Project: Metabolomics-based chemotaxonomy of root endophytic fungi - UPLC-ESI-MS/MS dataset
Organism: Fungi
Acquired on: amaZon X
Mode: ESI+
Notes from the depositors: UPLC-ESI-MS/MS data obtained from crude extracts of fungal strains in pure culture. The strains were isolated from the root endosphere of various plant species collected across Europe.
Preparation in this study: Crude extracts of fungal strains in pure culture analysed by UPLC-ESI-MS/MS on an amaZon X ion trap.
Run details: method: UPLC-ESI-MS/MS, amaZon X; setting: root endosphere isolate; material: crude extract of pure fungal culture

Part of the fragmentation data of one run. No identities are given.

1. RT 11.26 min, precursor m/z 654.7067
{"ions": [[186.031,0.046],[196.011,0.855],[197.068,0.109],[199.983,0.051],[210.023,1.000],[210.977,0.085],[214.006,0.478],[215.021,0.060],[228.024,0.287],[229.022,0.041],[313.988,0.047],[412.950,0.023],[427.066,0.183],[427.987,0.049],[441.061,0.251],[442.090,0.033],[443.057,0.023],[444.955,0.047],[458.968,0.052],[527.165,0.360],[528.220,0.049],[541.151,0.340],[542.176,0.160],[626.285,0.250],[627.329,0.037],[636.280,0.036]]}

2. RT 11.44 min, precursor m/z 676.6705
{"ions": [[217.988,0.114],[219.037,0.026],[231.979,0.093],[236.011,0.051],[336.001,0.878],[337.014,0.122],[337.989,0.027],[350.012,0.514],[351.048,0.147],[353.951,0.109],[354.975,0.021],[367.983,0.060],[449.038,0.147],[450.099,0.025],[463.106,0.263],[464.095,0.073],[549.175,0.374],[550.158,0.121],[551.172,0.030],[563.169,1.000],[564.187,0.289],[565.130,0.041]]}

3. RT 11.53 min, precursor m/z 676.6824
{"ions": [[217.990,0.132],[232.000,0.058],[335.969,0.616],[337.021,0.178],[337.992,0.023],[350.009,0.400],[351.013,0.079],[353.979,0.095],[368.030,0.041],[449.047,0.108],[450.041,0.039],[463.096,0.268],[464.088,0.042],[465.075,0.020],[549.180,0.403],[550.234,0.074],[563.196,1.000],[564.174,0.231],[565.210,0.032]]}

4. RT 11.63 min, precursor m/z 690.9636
{"ions": [[217.965,0.084],[232.002,0.125],[250.019,0.050],[335.998,0.374],[336.996,0.096],[350.018,0.873],[351.066,0.218],[351.945,0.032],[354.062,0.055],[359.050,0.048],[364.041,0.067],[368.033,0.128],[379.108,0.050],[453.065,0.073],[463.089,0.316],[464.093,0.084],[477.099,0.162],[479.092,0.031],[511.280,0.028],[524.206,0.204],[524.662,0.096],[525.231,0.080],[563.183,1.000],[564.189,0.313],[565.253,0.045],[577.199,0.734],[578.216,0.177],[579.168,0.048]]}

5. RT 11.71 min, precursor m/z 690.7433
{"ions": [[218.057,0.058],[232.018,0.109],[249.965,0.031],[336.018,0.399],[337.024,0.102],[349.983,0.940],[351.010,0.174],[351.971,0.027],[353.963,0.056],[364.014,0.086],[368.009,0.112],[369.101,0.020],[382.075,0.021],[463.098,0.313],[464.083,0.062],[477.103,0.169],[478.091,0.060],[563.197,1.000],[564.180,0.208],[565.212,0.058],[577.196,0.726],[578.217,0.171],[579.219,0.039],[647.352,0.024]]}

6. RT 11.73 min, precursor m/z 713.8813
{"ions": [[210.067,0.136],[211.078,0.021],[214.046,0.026],[228.053,0.059],[541.212,0.026],[640.323,0.029],[668.341,1.000],[669.266,0.324],[670.286,0.056]]}

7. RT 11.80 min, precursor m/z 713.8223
{"ions": [[210.020,0.173],[214.034,0.022],[227.993,0.050],[459.070,0.022],[541.167,0.024],[640.297,0.024],[668.324,1.000],[669.310,0.390],[670.111,0.022],[670.346,0.025]]}

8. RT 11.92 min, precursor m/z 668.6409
{"ions": [[196.039,0.239],[200.008,0.106],[210.028,1.000],[211.016,0.139],[213.997,0.216],[224.024,0.082],[228.012,0.419],[229.007,0.048],[241.998,0.026],[328.054,0.026],[427.958,0.041],[441.054,0.195],[442.086,0.029],[455.028,0.113],[456.066,0.036],[458.950,0.036],[541.217,0.315],[542.171,0.125],[543.191,0.024],[555.221,0.189],[556.190,0.052],[585.189,0.020],[640.299,0.155],[663.392,0.029]]}

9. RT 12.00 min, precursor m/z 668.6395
{"ions": [[185.993,0.040],[196.052,0.254],[197.031,0.020],[200.050,0.054],[210.056,1.000],[211.018,0.107],[214.041,0.231],[224.010,0.053],[228.009,0.359],[229.028,0.065],[441.065,0.260],[442.059,0.051],[455.100,0.110],[456.113,0.026],[458.671,0.028],[459.029,0.024],[541.190,0.457],[542.163,0.086],[555.177,0.102],[556.301,0.033],[640.300,0.085],[641.311,0.044],[662.335,0.038],[663.277,0.041],[664.393,0.030]]}

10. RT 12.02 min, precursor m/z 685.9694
{"ions": [[640.357,0.040],[668.348,1.000],[669.268,0.458],[670.311,0.020]]}

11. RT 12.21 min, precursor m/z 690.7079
{"ions": [[217.979,0.073],[232.001,0.138],[232.978,0.035],[250.002,0.032],[335.988,0.395],[336.948,0.069],[350.019,1.000],[351.036,0.241],[351.997,0.041],[354.028,0.063],[364.024,0.038],[367.963,0.077],[463.092,0.311],[464.090,0.068],[465.121,0.021],[477.064,0.089],[481.022,0.023],[563.192,0.924],[564.201,0.249],[577.208,0.477],[578.238,0.161],[579.269,0.023]]}

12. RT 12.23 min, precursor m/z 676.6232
{"ions": [[336.011,0.486],[336.972,0.165],[349.011,0.120],[349.976,0.356],[350.924,0.085],[362.002,0.280],[363.053,0.131],[430.053,0.103],[448.093,0.753],[449.053,0.273],[450.125,0.074],[463.094,0.272],[476.115,0.947],[477.143,0.220],[478.076,0.116],[516.227,0.080],[544.227,0.217],[545.198,0.139],[549.203,0.289],[562.224,1.000],[563.243,0.834],[564.235,0.206],[577.216,0.188],[578.217,0.084],[590.186,0.830],[591.264,0.331],[595.059,0.079],[648.324,0.146]]}

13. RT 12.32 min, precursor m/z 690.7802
{"ions": [[210.106,0.032],[217.976,0.030],[231.956,0.145],[249.940,0.032],[335.979,0.495],[336.956,0.105],[349.993,0.871],[350.975,0.173],[352.090,0.037],[364.046,0.048],[367.997,0.096],[447.038,0.037],[462.127,0.030],[463.030,0.276],[464.053,0.048],[467.037,0.026],[477.093,0.127],[481.133,0.038],[511.150,0.057],[517.211,0.027],[563.188,1.000],[564.163,0.266],[571.307,0.043],[576.264,0.027],[577.200,0.659],[578.228,0.164],[579.210,0.038],[656.325,0.036]]}

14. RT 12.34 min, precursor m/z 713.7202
{"ions": [[210.023,0.128],[213.991,0.027],[228.023,0.048],[423.085,0.021],[433.062,0.043],[434.098,0.052],[441.068,0.020],[457.233,0.021],[508.453,0.027],[541.159,0.042],[561.352,0.029],[640.345,0.028],[640.947,0.026],[668.303,1.000],[668.958,0.026],[669.312,0.363],[670.180,0.059],[670.341,0.021],[676.346,0.022],[682.289,0.027],[694.353,0.022],[695.458,0.021],[696.383,0.033],[697.518,0.037]]}

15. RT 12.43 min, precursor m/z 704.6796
{"ions": [[210.015,0.021],[231.984,0.131],[233.047,0.048],[246.102,0.027],[249.993,0.039],[335.988,0.042],[350.033,0.801],[351.046,0.160],[352.095,0.021],[364.045,0.292],[365.058,0.054],[368.019,0.116],[382.052,0.022],[463.060,0.038],[477.127,0.292],[478.101,0.075],[479.115,0.021],[491.080,0.068],[577.222,1.000],[578.237,0.292],[579.279,0.032],[591.232,0.284],[592.204,0.086],[685.331,0.024],[686.548,0.021]]}

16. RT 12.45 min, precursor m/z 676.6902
{"ions": [[335.986,1.000],[337.024,0.143],[338.888,0.095],[350.049,0.561],[354.005,0.191],[361.985,0.164],[448.119,0.114],[449.025,0.211],[463.096,0.150],[465.012,0.106],[476.065,0.399],[477.064,0.141],[481.209,0.114],[490.914,0.094],[519.197,0.117],[544.292,0.117],[549.157,0.362],[550.193,0.181],[562.196,0.163],[563.168,0.813],[564.174,0.271],[565.177,0.105],[590.251,0.263],[591.070,0.094],[592.306,0.124],[592.901,0.089],[597.377,0.090],[657.409,0.095]]}

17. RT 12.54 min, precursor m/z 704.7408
{"ions": [[232.033,0.108],[232.991,0.024],[246.038,0.024],[250.008,0.032],[336.025,0.023],[350.020,0.858],[350.999,0.174],[352.058,0.024],[364.025,0.180],[365.069,0.034],[368.009,0.088],[378.010,0.026],[463.077,0.029],[477.137,0.297],[478.083,0.097],[491.186,0.026],[577.207,1.000],[578.215,0.225],[579.198,0.035],[590.330,0.022],[591.229,0.234],[592.227,0.064]]}

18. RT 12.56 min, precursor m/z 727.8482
{"ions": [[210.049,0.178],[211.057,0.026],[224.042,0.026],[228.042,0.080],[455.074,0.026],[555.231,0.039],[682.362,1.000],[683.326,0.311],[684.330,0.043]]}

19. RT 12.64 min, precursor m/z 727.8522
{"ions": [[210.040,0.143],[224.082,0.039],[228.036,0.049],[455.092,0.024],[473.064,0.029],[555.265,0.049],[681.743,0.033],[682.366,1.000],[683.287,0.363],[684.255,0.066]]}

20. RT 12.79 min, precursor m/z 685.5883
{"ions": [[195.948,0.157],[209.992,0.078],[282.849,0.080],[349.014,0.174],[375.018,0.084],[389.125,0.095],[405.008,0.159],[407.089,0.064],[504.907,0.095],[506.173,0.330],[506.570,0.071],[506.801,0.074],[507.208,0.065],[561.124,0.070],[587.231,0.067],[597.220,0.103],[599.282,0.162],[603.176,0.063],[639.394,0.091],[640.265,1.000],[641.259,0.238],[648.521,0.068],[650.259,0.077],[666.537,0.688],[667.548,0.333],[668.371,0.464],[669.384,0.226],[682.370,0.063]]}

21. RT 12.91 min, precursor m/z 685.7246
{"ions": [[196.009,0.158],[282.145,0.213],[347.040,0.133],[372.990,0.171],[405.024,0.475],[427.080,0.126],[445.148,0.127],[458.954,0.137],[505.122,0.157],[505.666,0.149],[513.034,0.207],[547.397,0.124],[557.260,0.281],[559.207,0.120],[566.973,0.171],[597.203,0.307],[598.310,0.218],[599.230,0.237],[613.281,0.142],[627.429,0.126],[640.239,1.000],[641.268,0.321],[648.498,0.150],[666.709,0.768],[667.411,0.380],[667.586,0.122],[668.275,0.387],[669.371,0.451]]}

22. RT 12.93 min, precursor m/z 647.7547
{"ions": [[234.913,0.097],[290.862,0.093],[291.041,0.079],[291.974,0.056],[328.985,0.271],[330.053,0.071],[346.976,0.123],[347.899,0.096],[350.122,0.062],[363.295,0.063],[385.052,0.428],[440.054,0.061],[441.062,1.000],[442.130,0.312],[447.128,0.051],[449.209,0.064],[535.168,0.110],[564.151,0.087],[565.031,0.214],[566.200,0.100],[567.154,0.048],[591.278,0.645],[592.193,0.204],[611.316,0.092],[613.388,0.183],[618.459,0.047],[628.251,0.047],[629.329,0.085]]}

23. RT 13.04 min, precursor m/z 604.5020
{"ions": [[295.202,0.135],[423.860,0.096],[503.999,0.151],[506.033,0.120],[521.174,0.077],[522.045,0.487],[523.044,0.257],[524.075,0.268],[542.499,0.127],[543.208,0.139],[543.610,0.150],[543.895,0.076],[544.368,0.110],[544.678,0.130],[545.102,0.116],[545.414,0.121],[546.345,0.140],[547.304,0.099],[547.575,0.084],[548.227,0.090],[549.249,0.147],[550.917,0.079],[565.540,0.080],[581.717,0.103],[582.599,0.088],[601.869,0.101],[602.347,0.326],[602.767,1.000]]}

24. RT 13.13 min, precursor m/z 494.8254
{"ions": [[158.865,0.043],[168.122,0.128],[182.958,0.055],[213.771,0.066],[225.022,0.136],[240.927,0.033],[250.991,0.080],[269.208,0.045],[270.114,1.000],[271.048,0.147],[284.959,0.073],[294.021,0.055],[296.147,0.044],[349.182,0.035],[382.116,0.046],[385.209,0.056],[406.241,0.058],[408.053,0.042],[428.083,0.035],[439.209,0.120],[446.865,0.066],[450.120,0.169],[475.959,0.043],[476.215,0.041],[477.101,0.338],[479.179,0.088],[480.971,0.065],[491.521,0.052]]}

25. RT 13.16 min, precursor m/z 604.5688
{"ions": [[423.910,0.075],[503.957,0.129],[504.976,0.141],[506.046,0.090],[521.174,0.107],[522.041,0.561],[523.105,0.422],[524.070,0.264],[541.820,0.071],[542.401,0.085],[542.702,0.119],[543.018,0.153],[543.382,0.122],[543.630,0.146],[543.970,0.126],[544.439,0.120],[544.868,0.094],[545.219,0.223],[545.739,0.166],[546.457,0.242],[547.098,0.126],[549.116,0.200],[550.140,0.080],[581.582,0.141],[583.991,0.092],[601.987,0.153],[602.598,0.914],[603.009,1.000]]}

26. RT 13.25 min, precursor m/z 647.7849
{"ions": [[233.866,0.044],[234.949,0.070],[272.968,0.145],[290.892,0.186],[329.026,0.152],[329.976,0.093],[345.992,0.049],[347.112,0.335],[348.029,0.091],[350.069,0.095],[366.923,0.046],[384.966,0.264],[385.936,0.043],[403.020,0.059],[421.001,0.049],[422.836,0.042],[441.087,1.000],[442.053,0.330],[479.125,0.093],[536.036,0.045],[564.207,0.078],[564.985,0.074],[565.225,0.128],[567.303,0.046],[568.240,0.039],[591.302,0.577],[592.275,0.208],[641.280,0.061]]}

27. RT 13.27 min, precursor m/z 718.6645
{"ions": [[246.041,0.219],[350.114,0.268],[355.960,0.135],[364.016,0.939],[378.928,0.155],[380.960,0.243],[436.178,0.255],[477.040,0.183],[489.234,0.200],[491.092,0.960],[492.094,0.144],[547.399,0.189],[549.054,0.142],[571.396,0.166],[583.473,0.204],[590.460,0.203],[591.191,1.000],[591.350,0.271],[592.215,0.401],[597.429,0.134],[605.353,0.139],[635.336,0.246],[637.382,0.199],[640.276,0.679],[649.341,0.133],[658.460,0.167],[692.461,0.175],[700.480,0.256]]}

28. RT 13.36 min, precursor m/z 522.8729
{"ions": [[270.206,0.792],[271.230,0.162],[296.250,0.067],[298.187,1.000],[299.167,0.196],[300.235,0.066],[313.334,0.021],[322.116,0.030],[335.053,0.023],[348.178,0.020],[368.991,0.028],[387.022,0.031],[423.912,0.025],[439.782,0.023],[477.108,0.071],[487.053,0.020],[499.898,0.033],[501.460,0.025],[504.276,0.040],[504.861,0.022]]}

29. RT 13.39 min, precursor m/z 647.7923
{"ions": [[338.023,0.099],[346.892,0.176],[384.978,0.169],[390.968,0.090],[435.054,0.109],[441.004,1.000],[442.056,0.193],[464.084,0.103],[475.230,0.256],[477.232,0.238],[489.138,0.181],[501.209,0.091],[505.220,0.119],[507.130,0.158],[516.897,0.103],[518.222,0.092],[527.159,0.186],[535.173,0.177],[564.215,0.240],[565.175,0.246],[566.235,0.192],[567.021,0.093],[567.492,0.109],[575.303,0.103],[591.187,0.214],[591.435,0.135],[592.182,0.148],[618.334,0.090]]}

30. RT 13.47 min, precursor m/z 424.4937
{"ions": [[128.064,0.020],[153.984,0.025],[296.225,0.061],[338.177,0.025],[350.165,0.131],[351.230,0.034],[360.179,0.049],[378.184,0.033],[388.224,0.033],[396.202,0.059],[406.210,1.000],[407.168,0.296],[408.163,0.034]]}

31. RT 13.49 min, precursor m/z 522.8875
{"ions": [[212.990,0.030],[226.865,0.040],[249.991,0.098],[269.210,0.106],[270.146,1.000],[271.216,0.224],[283.018,0.060],[283.340,0.051],[298.182,0.895],[299.181,0.218],[326.210,0.111],[338.928,0.039],[350.959,0.102],[378.241,0.095],[404.177,0.035],[421.897,0.089],[422.991,0.042],[437.178,0.060],[439.015,0.083],[444.678,0.064],[450.999,0.092],[461.429,0.092],[479.179,0.059],[495.147,0.160],[503.896,0.054],[505.303,0.070],[507.993,0.108],[510.585,0.033]]}

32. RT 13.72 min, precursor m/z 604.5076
{"ions": [[262.056,0.148],[349.026,0.263],[423.865,0.211],[475.070,0.269],[506.108,0.157],[522.053,0.846],[523.160,1.000],[524.037,0.637],[540.834,0.167],[542.204,0.237],[542.633,0.315],[543.097,0.151],[543.511,0.174],[543.870,0.259],[544.224,0.169],[544.632,0.536],[545.444,0.143],[547.180,0.263],[547.495,0.219],[548.028,0.404],[549.188,0.160],[549.900,0.226],[582.041,0.299],[584.311,0.177],[601.660,0.184],[602.216,0.942],[602.577,0.799],[602.738,0.217]]}

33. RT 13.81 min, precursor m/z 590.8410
{"ions": [[189.116,0.270],[261.960,0.228],[284.053,0.134],[293.084,0.104],[294.207,0.388],[295.159,0.201],[296.200,0.447],[298.209,0.185],[312.152,1.000],[313.268,0.187],[319.994,0.149],[338.190,0.426],[339.098,0.200],[370.178,0.101],[406.272,0.105],[433.036,0.340],[460.116,0.114],[465.991,0.165],[489.022,0.137],[508.853,0.163],[510.124,0.245],[534.397,0.115],[546.397,0.151],[556.196,0.135],[572.461,0.460],[573.241,0.114],[573.754,0.112],[589.325,0.625]]}

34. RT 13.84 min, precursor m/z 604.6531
{"ions": [[433.078,0.169],[441.798,0.188],[521.217,0.146],[522.052,0.696],[523.120,0.701],[523.966,0.126],[524.165,0.144],[524.464,0.161],[541.514,0.158],[542.958,0.148],[543.560,0.241],[543.886,0.192],[544.461,0.237],[546.025,0.150],[546.486,0.129],[546.896,0.229],[547.853,0.246],[548.722,0.232],[549.416,0.129],[550.349,0.172],[557.808,0.132],[559.150,0.149],[582.426,0.174],[583.186,0.218],[587.235,0.143],[602.364,0.491],[602.737,1.000],[603.066,0.731]]}

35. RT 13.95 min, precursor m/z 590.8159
{"ions": [[190.945,0.226],[235.803,0.271],[249.085,0.287],[294.175,0.496],[296.024,0.212],[338.086,0.116],[348.182,0.143],[389.023,0.269],[422.209,0.107],[430.959,0.209],[434.116,0.103],[439.272,0.120],[466.522,0.105],[497.209,0.401],[506.115,0.112],[509.089,0.603],[509.977,0.134],[531.204,1.000],[544.240,0.105],[549.272,0.229],[562.334,0.152],[563.147,0.206],[571.394,0.231],[572.154,0.152],[572.464,0.270],[573.316,0.163],[585.961,0.283],[587.928,0.229]]}

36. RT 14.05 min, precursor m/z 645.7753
{"ions": [[203.969,0.825],[253.159,0.747],[268.146,0.362],[297.959,0.576],[310.861,0.989],[368.897,0.712],[422.835,0.998],[455.178,0.380],[473.115,0.308],[475.175,1.000],[493.054,0.346],[496.334,0.626],[499.179,0.725],[518.929,0.531],[528.303,0.596],[535.053,0.481],[544.147,0.278],[544.369,0.483],[559.335,0.295],[563.121,0.885],[565.019,0.640],[577.055,0.584],[586.147,0.323],[589.241,0.637],[602.397,0.676],[611.428,0.814],[626.709,0.382],[627.397,0.293]]}

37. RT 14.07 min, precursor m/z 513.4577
{"ions": [[170.927,0.144],[241.084,0.241],[256.177,0.209],[261.022,0.264],[271.084,0.376],[283.103,0.188],[284.022,0.181],[303.958,0.075],[310.896,0.068],[314.209,0.233],[324.302,0.102],[327.063,0.409],[327.833,0.086],[343.897,0.363],[370.991,0.191],[430.719,0.264],[435.085,0.132],[446.112,0.046],[451.365,0.153],[458.116,0.314],[467.117,1.000],[468.168,0.026],[468.963,0.351],[484.208,0.081],[494.178,0.159],[495.163,0.607],[496.299,0.571],[511.196,0.303]]}

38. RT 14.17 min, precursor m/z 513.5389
{"ions": [[255.073,0.048],[255.966,0.506],[256.209,0.421],[283.115,0.459],[297.178,0.639],[301.022,0.424],[311.146,0.569],[326.897,0.273],[347.020,0.162],[407.178,0.358],[444.115,0.522],[450.023,0.695],[487.272,0.834],[495.192,1.000],[495.991,0.296],[497.241,0.563]]}

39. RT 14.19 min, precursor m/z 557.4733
{"ions": [[272.941,0.734],[277.927,0.145],[283.052,0.133],[284.085,0.647],[299.042,0.045],[299.275,0.169],[306.928,0.265],[345.958,0.153],[354.210,0.328],[371.079,0.097],[372.133,0.209],[439.116,0.569],[446.178,0.274],[473.146,0.153],[484.486,0.091],[501.053,0.279],[521.270,0.167],[525.931,1.000],[538.303,0.748],[538.868,0.487],[539.123,0.470],[540.084,0.385],[547.710,0.147]]}

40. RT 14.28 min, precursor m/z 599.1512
{"ions": [[238.928,0.351],[260.991,0.539],[264.054,0.210],[284.897,0.168],[298.928,0.179],[300.929,0.970],[316.987,0.988],[319.003,0.404],[335.022,0.439],[345.102,0.179],[394.428,0.286],[401.178,0.200],[424.084,0.158],[459.053,0.409],[469.990,0.280],[479.085,0.169],[500.240,0.225],[513.209,0.389],[518.241,0.231],[524.310,0.302],[540.226,0.517],[543.098,0.464],[552.210,0.504],[579.235,0.458],[581.317,1.000],[582.298,0.485],[584.741,0.194],[597.235,0.742]]}

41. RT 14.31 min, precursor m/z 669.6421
{"ions": [[298.147,0.240],[331.065,1.000],[332.860,0.244],[333.119,0.235],[334.072,0.511],[373.147,0.165],[386.990,0.208],[388.999,0.535],[412.960,0.317],[419.074,0.721],[420.053,0.350],[468.209,0.271],[471.210,0.337],[501.022,0.242],[521.022,0.348],[529.241,0.176],[541.367,0.391],[597.085,0.184],[603.178,0.252],[621.815,0.311],[623.397,0.428],[626.304,0.229],[627.334,0.277],[636.242,0.186],[639.584,0.240],[651.490,0.293],[654.289,0.498],[659.428,0.170]]}

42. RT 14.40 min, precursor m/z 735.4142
{"ions": [[253.897,0.029],[359.053,0.034],[385.069,0.115],[387.126,0.031],[441.022,0.026],[501.204,0.273],[502.155,0.299],[515.119,0.033],[516.242,0.056],[518.925,0.071],[519.652,0.024],[519.972,0.186],[520.215,0.157],[521.161,0.087],[533.810,0.031],[652.895,0.030],[653.221,0.138],[653.571,0.020],[654.255,1.000],[655.260,0.109],[656.056,0.023],[656.292,0.021],[663.267,0.030],[674.365,0.020],[685.991,0.051],[728.990,0.020],[733.389,0.025]]}

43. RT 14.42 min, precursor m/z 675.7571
{"ions": [[195.866,0.200],[222.064,0.265],[231.869,0.364],[286.866,0.173],[336.022,1.000],[336.984,0.170],[349.986,0.311],[351.091,0.220],[372.272,0.167],[377.959,0.181],[388.976,0.332],[392.986,0.162],[418.942,0.683],[449.014,0.448],[463.950,0.189],[509.272,0.198],[541.173,0.291],[542.116,0.202],[555.216,0.187],[555.489,0.207],[556.138,0.173],[556.315,0.226],[559.210,0.438],[563.200,0.571],[565.365,0.168],[593.292,0.321],[609.397,0.223],[657.348,0.268]]}

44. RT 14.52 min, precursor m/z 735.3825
{"ions": [[298.116,0.049],[301.241,0.138],[392.982,0.092],[435.084,0.048],[449.209,0.124],[466.241,0.051],[506.928,0.074],[507.965,0.071],[609.118,0.086],[615.286,0.202],[616.454,0.103],[645.210,0.242],[649.209,0.061],[652.053,0.059],[653.280,0.262],[654.213,1.000],[654.900,0.075],[655.243,0.115],[668.647,0.054],[669.209,0.085],[673.223,0.056],[677.865,0.060],[680.241,0.126],[686.624,0.099],[715.209,0.070],[716.304,0.122],[718.470,0.132],[733.351,0.499]]}

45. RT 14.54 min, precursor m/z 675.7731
{"ions": [[199.084,0.103],[256.241,0.122],[281.804,0.142],[334.981,0.083],[335.946,0.711],[336.945,0.150],[337.991,0.176],[350.035,1.000],[369.397,0.145],[389.906,0.102],[391.897,0.176],[392.088,0.095],[423.147,0.100],[463.069,0.297],[478.928,0.153],[511.366,0.114],[520.053,0.119],[529.116,0.215],[549.174,0.101],[550.090,0.139],[550.466,0.084],[559.272,0.171],[563.125,0.921],[564.332,0.125],[576.096,0.086],[584.272,0.107],[639.366,0.108],[659.471,0.130]]}

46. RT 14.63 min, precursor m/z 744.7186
{"ions": [[606.839,0.057],[607.239,0.252],[608.292,0.132],[609.491,0.059],[662.738,0.028],[662.893,0.032],[663.343,1.000],[664.399,0.679],[664.887,0.025],[665.298,0.167],[675.277,0.081],[676.336,0.041]]}

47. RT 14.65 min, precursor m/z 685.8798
{"ions": [[213.990,0.085],[369.053,0.093],[493.116,0.103],[512.335,0.130],[515.247,0.137],[527.053,0.135],[533.331,0.168],[545.334,0.122],[556.054,0.064],[556.991,0.161],[558.043,0.112],[559.268,0.201],[598.117,0.320],[608.897,0.111],[612.366,0.121],[613.490,0.075],[638.336,0.100],[640.343,1.000],[641.247,0.193],[642.011,0.068],[642.430,0.101],[652.929,0.089],[653.252,0.172],[654.492,0.077],[659.022,0.178],[663.558,0.085],[669.440,0.101],[684.354,0.105]]}

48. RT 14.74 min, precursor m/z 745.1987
{"ions": [[607.216,0.078],[608.401,0.080],[663.369,1.000],[663.854,0.032],[664.348,0.502],[665.369,0.109],[666.461,0.037],[742.424,0.035],[743.446,0.039]]}

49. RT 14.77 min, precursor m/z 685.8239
{"ions": [[195.992,0.219],[196.865,0.129],[214.928,0.174],[283.178,0.113],[313.240,0.086],[343.022,0.126],[348.929,0.093],[363.023,0.079],[444.846,0.094],[459.022,0.102],[461.148,0.131],[508.474,0.173],[513.310,0.124],[515.247,0.183],[522.178,0.083],[527.138,0.077],[613.241,0.251],[639.553,0.177],[639.937,0.113],[640.196,1.000],[641.060,0.237],[641.257,0.351],[650.711,0.328],[653.428,0.089],[662.272,0.344],[667.320,0.189],[668.946,0.225],[684.303,0.194]]}

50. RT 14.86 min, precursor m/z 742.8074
{"ions": [[374.809,0.025],[552.116,0.039],[552.340,0.031],[575.272,0.040],[607.233,0.202],[607.800,0.025],[608.308,0.057],[609.318,0.135],[659.334,0.031],[662.974,0.039],[663.391,1.000],[664.422,0.454],[665.414,0.071],[675.354,0.033],[685.459,0.073],[705.242,0.048],[711.169,0.057]]}

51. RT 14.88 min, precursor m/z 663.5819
{"ions": [[267.897,0.052],[283.990,0.061],[335.976,0.698],[336.881,0.175],[337.135,0.047],[353.948,0.129],[435.181,0.050],[449.052,0.134],[466.991,0.045],[494.981,0.340],[495.132,0.076],[496.076,0.204],[507.053,0.052],[518.022,0.066],[547.430,0.055],[549.097,0.489],[549.822,0.056],[550.168,0.235],[551.243,0.795],[551.758,0.104],[552.196,0.218],[552.804,0.041],[603.293,0.133],[605.397,0.041],[607.212,1.000],[608.282,0.240],[609.399,0.076],[647.388,0.049]]}
